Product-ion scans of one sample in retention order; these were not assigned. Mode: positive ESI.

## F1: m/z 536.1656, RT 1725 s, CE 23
m/z | intensidad
503.1071 | 212
415.0356 | 154
336.1092 | 124
320.7182 | 133
299.0613 | 803
281.0510 | 344
274.8208 | 152
245.0621 | 133
202.0777 | 1000
186.1856 | 137
117.9766 | 117
100.1360 | 127
82.0782 | 108

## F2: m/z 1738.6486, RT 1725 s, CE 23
m/z | intensidad
1616.8364 | 314
1095.5911 | 286
923.4743 | 315
661.4963 | 262
636.1163 | 283
493.7734 | 305
203.0820 | 314
202.0776 | 1000
183.6217 | 250

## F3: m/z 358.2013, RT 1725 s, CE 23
m/z | intensidad
294.0692 | 183
232.7798 | 193
203.0817 | 237
202.0778 | 1000
108.9641 | 198
76.9371 | 200
69.9251 | 170
58.8875 | 191

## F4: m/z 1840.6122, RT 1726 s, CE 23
m/z | intensidad
1675.1688 | 879
1125.5874 | 771
1096.3820 | 1000
661.7949 | 681
628.8478 | 865

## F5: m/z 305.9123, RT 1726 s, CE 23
m/z | intensidad
292.1139 | 166
202.0774 | 1000
119.7567 | 159
99.5908 | 191
97.9263 | 167
93.2137 | 201
78.5803 | 168
77.8018 | 209
64.1403 | 183
61.8092 | 186
58.7512 | 158
54.4211 | 166

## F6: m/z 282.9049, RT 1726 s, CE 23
m/z | intensidad
211.4062 | 220
202.0776 | 1000
123.4523 | 229
71.8111 | 270
61.6570 | 225
55.3598 | 221

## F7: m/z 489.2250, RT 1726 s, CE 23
m/z | intensidad
489.2249 | 1000
418.9958 | 123
417.8767 | 78
202.0780 | 384

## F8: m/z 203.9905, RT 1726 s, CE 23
m/z | intensidad
203.9909 | 1000
202.0778 | 479
191.1131 | 107
146.8959 | 104
138.9604 | 109
114.0102 | 130
97.0722 | 97
88.9779 | 136
57.9087 | 120

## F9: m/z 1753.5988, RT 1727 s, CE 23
m/z | intensidad
563.8668 | 307
507.9597 | 301
424.9138 | 314
257.4541 | 308
202.0780 | 1000

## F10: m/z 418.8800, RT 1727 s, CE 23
m/z | intensidad
350.8937 | 204
345.0373 | 212
282.9052 | 198
225.8988 | 200
202.0780 | 1000
169.8981 | 217
92.0297 | 197

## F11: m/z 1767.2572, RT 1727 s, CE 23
m/z | intensidad
1029.8038 | 228
726.2742 | 227
619.9121 | 256
558.8693 | 214
547.1255 | 219
429.7728 | 203
278.2910 | 218
208.9873 | 228
202.0782 | 1000
165.8033 | 190
154.8465 | 214

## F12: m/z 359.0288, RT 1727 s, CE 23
m/z | intensidad
202.0777 | 1000
191.8488 | 234
133.1583 | 213
103.8623 | 314
74.0410 | 226
59.9169 | 224
55.0369 | 249

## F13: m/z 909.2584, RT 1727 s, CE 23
m/z | intensidad
800.0451 | 244
644.0990 | 264
543.4419 | 240
493.2025 | 219
266.8181 | 274
252.3172 | 250
202.0778 | 1000
180.9516 | 251
107.9671 | 315
103.1021 | 239

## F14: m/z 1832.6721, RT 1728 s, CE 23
m/z | intensidad
1707.2264 | 247
618.6268 | 206
521.5674 | 213
460.9560 | 217
259.5833 | 202
202.0774 | 1000

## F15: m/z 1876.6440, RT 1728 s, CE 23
m/z | intensidad
1577.8711 | 277
1180.9393 | 217
646.1823 | 217
492.0056 | 209
263.4106 | 235
244.6747 | 211
238.5990 | 220
202.0785 | 1000
180.6451 | 213

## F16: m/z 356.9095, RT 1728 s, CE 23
m/z | intensidad
287.0081 | 236
275.9756 | 169
202.0779 | 1000
62.0937 | 159

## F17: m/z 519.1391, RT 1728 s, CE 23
m/z | intensidad
415.0371 | 231
404.4295 | 207
384.9323 | 203
353.3527 | 228
299.0611 | 628
281.0520 | 231
206.9059 | 196
203.0841 | 322
202.0778 | 1000
182.8444 | 170
160.0404 | 196

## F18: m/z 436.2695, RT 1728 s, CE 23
m/z | intensidad
210.2245 | 209
204.0310 | 291
203.0841 | 256
202.0775 | 1000
59.9739 | 215

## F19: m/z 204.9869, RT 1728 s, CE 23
m/z | intensidad
204.9870 | 1000
202.0777 | 418
195.0012 | 75
167.0176 | 79
92.8656 | 72
88.9782 | 161

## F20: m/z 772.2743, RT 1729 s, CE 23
m/z | intensidad
535.2767 | 258
458.3713 | 283
389.9328 | 289
295.1031 | 402
239.0946 | 248
221.0846 | 314
205.9036 | 243
202.0783 | 1000
80.9479 | 457

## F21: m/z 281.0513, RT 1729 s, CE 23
m/z | intensidad
281.0520 | 544
244.2526 | 224
222.2673 | 217
202.0773 | 1000
123.9827 | 185
78.9013 | 271
72.9276 | 216

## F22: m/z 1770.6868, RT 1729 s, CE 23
m/z | intensidad
1212.8014 | 207
1137.1421 | 209
828.9388 | 194
735.1774 | 204
683.7339 | 210
371.4178 | 221
253.3532 | 195
247.9781 | 198
214.6788 | 208
202.0783 | 1000
185.5370 | 239
179.8881 | 220

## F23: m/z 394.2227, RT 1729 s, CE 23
m/z | intensidad
361.7925 | 289
249.7696 | 289
236.8312 | 229
202.0778 | 1000
199.8310 | 301
121.0002 | 253
110.0354 | 263
102.9983 | 272
93.9246 | 264

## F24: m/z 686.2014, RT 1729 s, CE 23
m/z | intensidad
565.2381 | 164
432.0864 | 1000
431.0862 | 802
430.0912 | 576
403.1386 | 157
366.7575 | 169
361.0259 | 360
360.0291 | 252
359.0287 | 349
358.0680 | 235
357.0675 | 544
356.0695 | 341
355.0704 | 313
343.0178 | 173
296.1050 | 155
295.1032 | 273
202.0780 | 568
178.9834 | 166
132.8646 | 151

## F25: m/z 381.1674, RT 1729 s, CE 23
m/z | intensidad
381.1667 | 1000
202.0777 | 390
173.9424 | 66
154.9656 | 51
139.9685 | 52

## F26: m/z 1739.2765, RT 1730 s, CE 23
m/z | intensidad
1031.1143 | 233
871.4660 | 266
803.3847 | 231
654.0343 | 212
496.0883 | 238
467.6075 | 287
388.0656 | 220
268.5655 | 234
204.4644 | 219
202.0776 | 1000
189.9943 | 227

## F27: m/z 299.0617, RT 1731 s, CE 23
m/z | intensidad
299.0618 | 306
225.8929 | 250
217.2774 | 217
202.0778 | 1000
141.8129 | 173
101.9441 | 230
93.9622 | 259
71.9974 | 201
55.0621 | 221

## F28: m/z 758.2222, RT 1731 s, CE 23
m/z | intensidad
758.2217 | 90
682.9840 | 40
619.6793 | 36
503.1071 | 567
500.9393 | 34
429.0885 | 648
415.0363 | 416
369.1236 | 46
359.0280 | 308
355.0699 | 517
341.0189 | 92
299.0615 | 1000
295.1041 | 59
281.0509 | 330
239.0951 | 230
225.0429 | 70
221.0846 | 140
202.0775 | 148
167.0556 | 143
149.0448 | 102
107.9669 | 38
80.9479 | 41

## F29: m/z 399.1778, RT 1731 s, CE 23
m/z | intensidad
399.1775 | 1000
355.9748 | 21
327.2475 | 22
202.0780 | 109
96.9710 | 25
75.0632 | 23
63.8845 | 25
55.0834 | 19

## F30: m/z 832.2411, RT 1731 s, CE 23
m/z | intensidad
655.6360 | 79
503.1068 | 96
443.0776 | 70
415.0370 | 142
359.0272 | 140
355.0695 | 1000
299.0618 | 247
281.0514 | 100
278.3390 | 63
239.0942 | 93
221.0848 | 180
202.0777 | 315
171.8694 | 67
150.8597 | 70
115.0502 | 73

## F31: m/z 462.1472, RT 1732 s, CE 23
m/z | intensidad
255.4854 | 354
215.3575 | 317
202.0775 | 1000
191.6165 | 285
97.1833 | 312
95.1835 | 274
85.2333 | 279
62.1164 | 270
55.6610 | 277
50.6817 | 270

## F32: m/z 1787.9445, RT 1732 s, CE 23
m/z | intensidad
1553.0367 | 216
1465.1620 | 210
700.7310 | 197
406.3766 | 150
380.7214 | 161
376.4219 | 197
202.0778 | 1000
200.3503 | 168
181.6531 | 185

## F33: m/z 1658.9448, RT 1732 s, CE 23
m/z | intensidad
1407.4301 | 258
1276.2186 | 230
637.6093 | 202
531.0686 | 221
467.6384 | 222
452.3024 | 206
202.0776 | 1000
190.0808 | 243

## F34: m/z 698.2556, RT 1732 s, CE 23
m/z | intensidad
616.1448 | 306
541.8315 | 267
481.2584 | 291
369.1227 | 680
299.0609 | 581
295.1035 | 1000
279.0789 | 238
239.0953 | 720
221.0843 | 556
202.0778 | 981
161.0830 | 240
159.9032 | 230
144.8590 | 215

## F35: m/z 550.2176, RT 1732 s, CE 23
m/z | intensidad
227.9660 | 183
202.0774 | 1000
106.9369 | 170
97.1116 | 172

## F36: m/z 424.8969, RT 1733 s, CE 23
m/z | intensidad
263.9401 | 206
263.7405 | 184
202.0773 | 1000
196.7703 | 192
188.1646 | 183
177.8643 | 195
136.9887 | 183
102.0551 | 181

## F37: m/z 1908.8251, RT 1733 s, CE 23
m/z | intensidad
1693.1165 | 331
1658.2552 | 283
752.7208 | 278
622.0958 | 250
334.8111 | 278
292.7917 | 264
202.0779 | 1000
192.9909 | 255

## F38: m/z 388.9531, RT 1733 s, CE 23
m/z | intensidad
375.9897 | 209
312.6957 | 279
211.2085 | 215
202.0777 | 1000
200.8078 | 236
175.9235 | 252
171.9050 | 207
166.9489 | 215
148.8304 | 223
86.0916 | 211
81.1009 | 209
78.0725 | 271
76.0853 | 230
54.9054 | 214

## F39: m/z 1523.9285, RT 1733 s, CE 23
m/z | intensidad
1166.4250 | 285
974.9007 | 281
860.6302 | 312
818.7855 | 272
366.3685 | 258
222.2408 | 265
202.0776 | 1000

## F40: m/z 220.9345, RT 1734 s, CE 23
m/z | intensidad
202.0773 | 770
146.9047 | 120
117.0552 | 135
109.8955 | 105
90.9766 | 1000
88.9783 | 177
70.0429 | 119

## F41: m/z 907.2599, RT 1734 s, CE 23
m/z | intensidad
671.3908 | 208
624.6454 | 193
430.0913 | 251
355.0706 | 380
328.0157 | 192
300.0603 | 199
202.0779 | 1000
193.0659 | 193
173.9230 | 193
172.0378 | 178

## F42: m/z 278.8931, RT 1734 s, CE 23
m/z | intensidad
202.0776 | 1000
99.9023 | 185
91.0771 | 176
64.0200 | 174
58.0537 | 169

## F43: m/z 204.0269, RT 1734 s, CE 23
m/z | intensidad
204.0270 | 1000
202.0778 | 614
181.1547 | 128
57.9491 | 110
56.9272 | 100

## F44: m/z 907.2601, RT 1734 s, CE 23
m/z | intensidad
684.2222 | 219
615.1111 | 196
591.5147 | 185
202.0773 | 1000
107.9100 | 191
95.0921 | 175

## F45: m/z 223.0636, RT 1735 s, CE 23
m/z | intensidad
223.0633 | 1000
202.0778 | 470
137.1580 | 118
100.0703 | 118

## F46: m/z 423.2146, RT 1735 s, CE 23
m/z | intensidad
423.2138 | 1000
407.4006 | 90
372.0217 | 91
324.2257 | 80
312.2862 | 99
276.9936 | 85
202.0775 | 296
197.9406 | 92
196.7938 | 81
95.9571 | 96
90.9833 | 112
57.0357 | 77

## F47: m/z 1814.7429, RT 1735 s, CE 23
m/z | intensidad
695.2614 | 172
677.3051 | 180
586.2988 | 155
545.1432 | 182
380.1704 | 174
353.4395 | 156
202.0779 | 1000
174.9586 | 176

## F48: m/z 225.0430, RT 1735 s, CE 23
m/z | intensidad
225.0430 | 641
202.0773 | 1000
133.8694 | 163
61.0032 | 177

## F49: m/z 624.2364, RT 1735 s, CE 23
m/z | intensidad
369.1209 | 285
350.0137 | 229
295.1035 | 378
239.0954 | 252
202.0780 | 1000
190.1363 | 284
152.9121 | 194
135.9819 | 269

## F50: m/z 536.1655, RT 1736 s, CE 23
m/z | intensidad
503.1069 | 172
415.0363 | 475
299.0616 | 1000
281.0508 | 497
202.0776 | 889
125.8571 | 184

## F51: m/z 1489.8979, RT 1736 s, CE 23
m/z | intensidad
628.7702 | 228
418.0134 | 234
317.0160 | 189
261.9392 | 214
212.1667 | 202
202.0774 | 1000
180.9457 | 210

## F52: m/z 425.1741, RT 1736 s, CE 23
m/z | intensidad
425.1754 | 727
415.5089 | 207
341.8461 | 217
202.0776 | 1000

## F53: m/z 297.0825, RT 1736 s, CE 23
m/z | intensidad
230.2065 | 142
203.0831 | 192
202.0775 | 1000
136.8637 | 140
120.0759 | 148
104.9664 | 160
77.0147 | 146

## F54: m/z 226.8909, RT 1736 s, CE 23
m/z | intensidad
202.0774 | 1000
176.5640 | 240
164.2862 | 231
139.7332 | 196
117.3576 | 238
104.3281 | 206
89.7327 | 208
60.3254 | 226
54.5566 | 227

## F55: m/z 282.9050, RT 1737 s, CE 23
m/z | intensidad
234.9539 | 204
225.8524 | 200
219.1832 | 216
202.0771 | 1000
159.9818 | 207
158.1658 | 185
149.0100 | 214
66.0752 | 201

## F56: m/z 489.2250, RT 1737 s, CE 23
m/z | intensidad
489.2246 | 1000
418.9944 | 92
274.2370 | 61
274.1982 | 62
202.0776 | 329
122.0879 | 65

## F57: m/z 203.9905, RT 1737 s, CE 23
m/z | intensidad
203.9904 | 1000
202.0777 | 466
180.9923 | 115
88.9783 | 130
65.0688 | 130
56.0802 | 96
52.9402 | 114

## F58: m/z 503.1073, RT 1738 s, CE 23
m/z | intensidad
458.3125 | 160
415.0713 | 158
415.0364 | 819
395.1832 | 175
359.0289 | 321
299.0616 | 963
281.0514 | 262
216.1019 | 167
202.0775 | 1000
149.0448 | 206
137.8584 | 192
88.9779 | 219
76.9946 | 204

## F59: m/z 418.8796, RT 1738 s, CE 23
m/z | intensidad
392.2518 | 195
339.8504 | 196
283.8128 | 209
251.8300 | 239
202.0776 | 1000
189.1543 | 229
133.8787 | 176
127.0410 | 177
116.9549 | 198

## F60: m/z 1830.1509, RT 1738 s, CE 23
m/z | intensidad
1367.0143 | 287
1148.9307 | 328
1109.1855 | 344
1052.1235 | 300
905.5081 | 308
899.4370 | 263
464.7044 | 271
236.3990 | 342
205.5331 | 272
202.0776 | 1000
191.0221 | 297

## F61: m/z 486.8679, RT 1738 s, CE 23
m/z | intensidad
322.1370 | 165
229.8335 | 145
229.0054 | 174
202.0774 | 1000
102.1276 | 138
85.9680 | 162

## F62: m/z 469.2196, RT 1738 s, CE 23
m/z | intensidad
469.2184 | 885
458.2703 | 170
351.9330 | 167
333.9644 | 250
243.2569 | 173
202.0777 | 1000
192.1059 | 157
188.9454 | 168
82.9943 | 162
68.9691 | 152
66.0777 | 175

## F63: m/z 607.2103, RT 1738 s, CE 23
m/z | intensidad
544.5334 | 203
535.6500 | 208
458.3199 | 189
453.6825 | 169
450.4191 | 224
202.0777 | 1000
182.0886 | 179
131.9293 | 214
88.9782 | 182

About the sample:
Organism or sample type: Homo sapiens
Mass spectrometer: Thermo Orbitrap Exploris 240
Study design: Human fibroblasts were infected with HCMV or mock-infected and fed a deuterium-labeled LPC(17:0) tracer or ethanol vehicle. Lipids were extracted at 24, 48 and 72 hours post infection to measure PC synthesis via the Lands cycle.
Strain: HFF-hTERT fibroblasts
Material: cultured fibroblast cells
Time: 24 hours post infection
Treatment: HCMV infection (TB40/E-GFP)
Run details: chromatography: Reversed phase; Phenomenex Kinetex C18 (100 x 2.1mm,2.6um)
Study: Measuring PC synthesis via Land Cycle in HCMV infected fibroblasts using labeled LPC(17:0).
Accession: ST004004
